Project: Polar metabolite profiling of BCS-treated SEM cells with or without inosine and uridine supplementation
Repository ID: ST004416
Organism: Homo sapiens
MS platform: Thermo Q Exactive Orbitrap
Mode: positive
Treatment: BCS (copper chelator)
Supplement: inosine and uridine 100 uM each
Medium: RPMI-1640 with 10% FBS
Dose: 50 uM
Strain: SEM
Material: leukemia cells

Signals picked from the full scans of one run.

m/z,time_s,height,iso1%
118.079,782,5.0e5,-
339.055,782,2.5e5,-
361.037,783,4.4e5,12
709.933,783,3.4e5,-
618.448,783,4.5e4,-
621.693,785,8.2e4,-
158.118,785,4.4e4,-
425.139,786,7.4e4,-
189.179,786,6.0e4,-
347.071,787,6.7e5,13
714.892,787,1.5e5,-
621.818,787,6.7e4,-
665.128,788,7.4e5,25
304.066,788,7.2e5,11
246.181,788,3.2e5,15
380.129,788,1.8e5,-
286.055,788,1.8e5,-
194.045,788,1.6e5,-
555.146,788,1.5e5,28
367.134,788,1.3e5,-
369.053,788,1.2e5,-
212.055,788,1.1e5,-
258.060,788,1.1e5,-
441.135,788,1.0e5,-
388.022,788,7.3e4,-
353.119,788,4.4e4,-
366.040,789,2.8e5,-
276.071,789,2.2e5,-
464.007,789,1.4e5,-
779.609,789,1.0e5,-
362.029,789,7.4e4,-
993.304,789,5.2e4,-
250.051,789,4.9e4,-
166.050,789,4.0e4,-
157.074,789,3.9e4,-
710.076,791,3.5e5,-
779.426,791,6.7e4,-
240.050,791,4.6e4,-
710.648,792,5.4e4,-
665.465,793,4.0e4,-
164.085,794,2.0e5,-
419.081,794,1.1e5,-
203.103,794,4.5e4,-
463.071,794,4.2e4,-
165.095,794,4.1e4,-
118.090,794,3.9e4,-
714.809,795,1.8e5,-
164.091,797,7.5e4,-
348.056,797,4.3e4,-
659.824,797,4.3e4,-
659.978,797,4.1e4,-
712.220,799,6.7e4,-
827.754,799,5.4e4,-
857.569,799,4.5e4,-
136.076,799,3.9e4,-
779.790,800,6.9e4,-
154.130,801,7.0e4,-
779.518,801,6.5e4,-
714.641,803,1.6e5,-
714.976,803,1.0e5,-
779.335,803,8.2e4,-
712.077,803,5.8e4,-
714.725,804,1.6e5,-
148.116,804,7.9e4,-
659.670,804,7.2e4,-
779.700,804,5.8e4,-
191.077,804,5.1e4,-
481.082,804,4.5e4,-
154.124,805,2.4e5,-
459.074,805,5.0e4,-
714.558,806,1.5e5,-
129.102,806,9.8e4,-
169.094,806,7.6e4,-
659.747,806,6.8e4,-
275.076,806,4.0e4,-
177.109,807,1.5e5,-
90.095,807,1.2e5,-
199.091,807,9.6e4,-
714.391,807,7.9e4,-
137.116,809,9.8e4,-
84.081,809,8.8e4,-
136.100,810,1.2e5,-
710.363,813,1.8e5,-
621.818,815,6.3e4,-
711.934,815,4.9e4,-
112.112,816,4.1e4,-
266.172,818,6.8e4,-
714.475,824,8.6e4,-
366.066,826,5.7e5,17
371.021,826,3.3e5,13
386.995,826,6.9e4,-
401.032,826,6.5e4,-
393.003,828,8.8e4,-
766.698,828,6.5e4,-
349.039,829,1.8e5,-
119.085,830,1.7e5,-
621.693,830,9.6e4,-
828.590,830,9.5e4,-
232.093,830,4.2e4,-
130.159,832,8.7e5,-
827.753,832,5.6e4,-
186.149,832,3.9e4,-
708.487,833,8.5e4,-
706.224,833,7.3e4,-
93.021,833,4.6e4,-
70.065,834,2.9e5,-
175.056,834,2.0e5,-
119.085,834,1.8e5,-
185.118,834,1.4e5,-
281.029,834,7.1e4,-
621.067,834,6.6e4,-
142.948,834,4.6e4,-
255.008,834,4.5e4,-
157.170,836,2.3e5,-
175.108,836,2.2e5,-
828.089,836,1.7e5,-
618.322,836,6.9e4,-
779.425,836,6.7e4,-
130.123,836,4.0e4,-
175.180,838,2.4e5,-
621.192,838,1.8e5,-
175.106,838,1.3e5,-
219.109,838,6.5e4,-
179.090,838,6.4e4,-
169.134,838,4.4e4,-
138.105,839,1.7e5,-
75.075,839,1.2e5,-
175.096,839,7.1e4,-
160.181,839,3.9e4,-
168.065,839,3.9e4,-
130.097,840,4.9e5,9
175.125,840,4.7e5,-
219.083,840,2.4e5,-
185.134,840,1.7e5,-
709.646,840,1.1e5,-
185.193,840,1.0e5,-
295.068,840,7.1e4,-
560.108,840,6.4e4,-
827.921,841,1.4e5,-
187.131,841,1.0e5,-
185.061,841,1.0e5,-
993.504,841,9.1e4,-
715.059,841,8.7e4,-
74.023,841,7.5e4,-
73.063,841,7.3e4,-
993.305,841,6.2e4,-
87.079,841,5.8e4,-
570.998,841,4.2e4,-
197.101,842,5.3e5,-
167.104,842,1.7e5,-
710.506,842,1.2e5,-
711.933,842,6.3e4,-
994.105,842,6.2e4,-
96.044,842,5.4e4,-
186.149,842,3.9e4,-
158.092,843,7.2e5,8
70.065,843,3.5e5,-
709.790,843,2.9e5,-
207.109,843,2.0e5,-
138.105,843,1.9e5,-
253.096,843,1.1e5,-
229.091,843,9.2e4,-
186.134,843,7.0e4,-
144.138,843,5.1e4,-
184.130,845,4.0e5,-
157.108,845,1.2e5,-
766.776,845,6.0e4,-
386.206,845,5.2e4,-
235.056,845,5.0e4,-
238.115,845,4.8e4,-
244.932,845,4.7e4,-
213.075,845,4.5e4,-
710.220,846,3.0e5,-
177.123,846,2.7e5,-
185.119,846,2.0e5,-
270.148,846,1.6e5,-
621.317,847,2.1e5,-
828.255,847,1.5e5,-
993.905,847,6.6e4,-
317.049,847,6.6e4,-
175.147,847,6.6e4,-
177.119,847,6.2e4,-
175.112,848,4.9e5,-
993.705,848,8.1e4,-
167.034,848,4.5e4,-
752.512,848,4.0e4,-
185.195,849,8.6e4,-
122.084,849,6.6e4,-
400.887,849,5.6e4,-
271.226,849,4.3e4,-
621.442,851,2.3e5,-
185.138,851,1.3e5,-
712.007,851,8.5e4,-
706.080,851,7.7e4,-
710.648,851,7.3e4,-
621.819,851,7.2e4,-
185.140,851,5.8e4,-
322.294,851,4.8e4,-
712.077,853,8.7e4,-
706.224,853,7.0e4,-
144.102,854,3.9e4,-
714.641,855,8.1e4,-
432.279,855,4.4e4,-
255.008,855,4.3e4,-
141.091,857,3.9e4,-
714.809,858,8.2e4,-
305.268,858,4.0e4,-
130.159,859,8.2e5,-
175.058,859,1.5e5,-
168.065,859,3.9e4,-
827.753,860,5.4e4,-
531.059,860,4.2e4,-
828.422,861,1.1e5,-
189.135,865,1.8e5,-
712.220,865,7.3e4,-
526.104,865,7.0e4,-
828.756,866,4.6e4,-
206.055,869,4.1e4,-
118.090,869,4.0e4,-
101.071,870,2.2e5,-
621.693,870,8.5e4,-
118.089,870,7.2e4,-
164.091,870,5.3e4,-
711.934,872,6.0e4,-
705.937,872,3.9e4,-
663.453,876,4.2e4,-
175.113,880,8.9e4,-
279.101,881,3.9e4,-
621.818,884,5.4e4,-
160.076,886,7.5e4,-
617.947,888,8.3e4,-
391.960,891,4.9e4,-
710.649,893,6.0e4,-
712.362,895,4.2e4,-
434.956,903,1.5e5,-
230.027,903,5.3e4,-
430.000,904,2.5e5,-
712.076,906,7.3e4,-
456.937,907,9.8e4,-
450.930,907,8.8e4,-
152.057,915,4.0e4,-
827.754,916,4.3e4,-
711.935,917,5.8e4,-
706.367,918,3.8e4,-
118.090,922,3.9e4,-
147.076,924,2.7e5,-
166.071,924,2.1e5,-
249.108,924,2.0e5,-
231.097,924,1.9e5,-
396.915,926,7.2e4,-
714.644,926,4.6e4,-
993.305,929,4.4e4,-
706.081,931,5.0e4,-
244.023,931,4.9e4,-
116.045,933,5.9e4,-
618.323,935,4.6e4,-
234.061,935,3.9e4,-
206.113,937,5.8e4,-
236.123,937,5.6e4,-
119.082,938,5.6e4,-
134.056,938,5.6e4,-
711.935,940,5.1e4,-
798.997,941,1.0e5,33
712.150,943,4.2e4,-
827.754,945,5.9e4,-
621.066,948,5.3e4,-
706.225,948,4.3e4,-
993.705,950,4.4e4,-
138.076,951,5.0e4,-
315.174,952,6.3e4,-
232.093,955,6.7e4,-
294.115,956,4.2e4,-
104.071,957,4.1e5,-
120.065,957,3.5e5,-
219.057,957,3.9e4,-
382.876,960,4.0e4,-
162.087,962,6.5e4,-
233.077,962,5.2e4,-
621.192,963,1.3e5,-
144.077,963,4.4e4,-
712.077,964,6.4e4,-
262.143,966,4.3e4,-
114.066,968,4.1e4,-
552.100,968,4.0e4,-
176.103,969,4.4e5,7
256.263,969,4.1e4,-
256.227,969,4.0e4,-
828.089,971,8.1e4,64
261.121,971,6.5e4,-
310.310,971,4.4e4,-
133.097,971,4.0e4,-
617.821,975,5.7e4,-
706.081,975,5.2e4,-
214.099,975,5.0e4,-
231.097,977,8.4e4,-
118.089,978,8.1e4,-
706.366,980,4.2e4,-
705.938,980,4.1e4,-
165.106,983,3.9e4,-
712.217,984,4.6e4,-
621.818,984,4.4e4,-
706.082,986,4.0e4,-
164.103,989,6.8e5,-
351.937,989,9.5e4,-
618.197,989,8.2e4,-
145.061,992,4.4e4,-
249.108,994,1.3e5,-
231.097,994,9.6e4,-
247.093,994,5.6e4,-
280.983,994,4.6e4,-
617.822,997,5.6e4,-
621.693,999,7.5e4,-
378.900,999,4.1e4,-
311.944,1000,4.4e4,-
224.979,1001,5.8e4,-
163.071,1002,5.8e5,5
710.507,1002,4.2e4,-
180.894,1006,7.0e4,-
256.983,1007,5.2e4,-
452.880,1011,5.9e4,-
119.085,1012,2.2e5,-
278.903,1012,4.0e4,-
375.937,1013,7.9e4,-
618.197,1017,4.3e4,-
828.423,1019,4.9e4,-
358.871,1021,3.9e4,-
118.090,1029,5.8e4,-
706.081,1029,4.0e4,-
438.841,1030,4.1e4,-
119.085,1039,2.1e5,-
119.085,1044,2.2e5,-
